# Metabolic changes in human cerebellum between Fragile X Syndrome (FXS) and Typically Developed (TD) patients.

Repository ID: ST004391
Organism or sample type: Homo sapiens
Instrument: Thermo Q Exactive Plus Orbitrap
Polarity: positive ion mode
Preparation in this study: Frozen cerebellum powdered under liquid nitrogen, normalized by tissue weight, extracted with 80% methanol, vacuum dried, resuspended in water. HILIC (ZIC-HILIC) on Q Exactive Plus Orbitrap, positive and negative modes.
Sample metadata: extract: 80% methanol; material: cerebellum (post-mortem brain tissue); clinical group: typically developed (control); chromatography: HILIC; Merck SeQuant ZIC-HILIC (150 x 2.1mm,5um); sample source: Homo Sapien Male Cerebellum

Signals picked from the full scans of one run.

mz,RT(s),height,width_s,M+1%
203.103,446,2.3e6,16,9
247.058,446,8.6e5,10,7
137.046,449,3.0e6,6,-
114.067,449,1.3e6,6,-
416.373,449,1.3e6,6,25
130.159,449,1.1e6,41,-
111.092,449,8.3e5,16,-
100.112,449,7.4e5,52,-
132.102,449,6.9e5,6,-
167.154,449,4.5e5,6,-
276.144,449,4.4e5,12,13
254.069,451,7.1e5,13,-
212.095,454,1.5e7,155,-
205.068,454,2.7e6,13,6
262.128,454,1.3e6,10,11
214.091,454,7.0e5,151,-
290.182,457,5.9e5,13,10
234.108,459,8.4e5,23,9
163.071,462,7.0e5,19,7
247.140,464,1.7e6,12,10
230.114,464,5.5e5,16,11
275.135,465,9.2e5,20,10
204.098,465,7.5e5,29,-
274.092,465,4.5e5,16,14
260.172,467,3.1e6,12,12
317.193,467,3.6e5,13,-
74.061,468,1.0e6,6,-
263.074,468,9.0e5,13,7
310.113,468,8.9e5,10,-
333.169,468,4.3e5,10,-
120.066,470,1.3e7,6,5
247.129,470,2.4e6,13,11
176.092,470,1.3e6,9,-
214.012,470,5.1e5,10,-
332.095,470,4.4e5,9,-
483.292,470,3.8e5,9,27
102.055,471,2.3e6,7,5
90.055,471,1.6e6,4,-
110.072,471,1.6e6,6,-
130.159,471,9.4e5,33,-
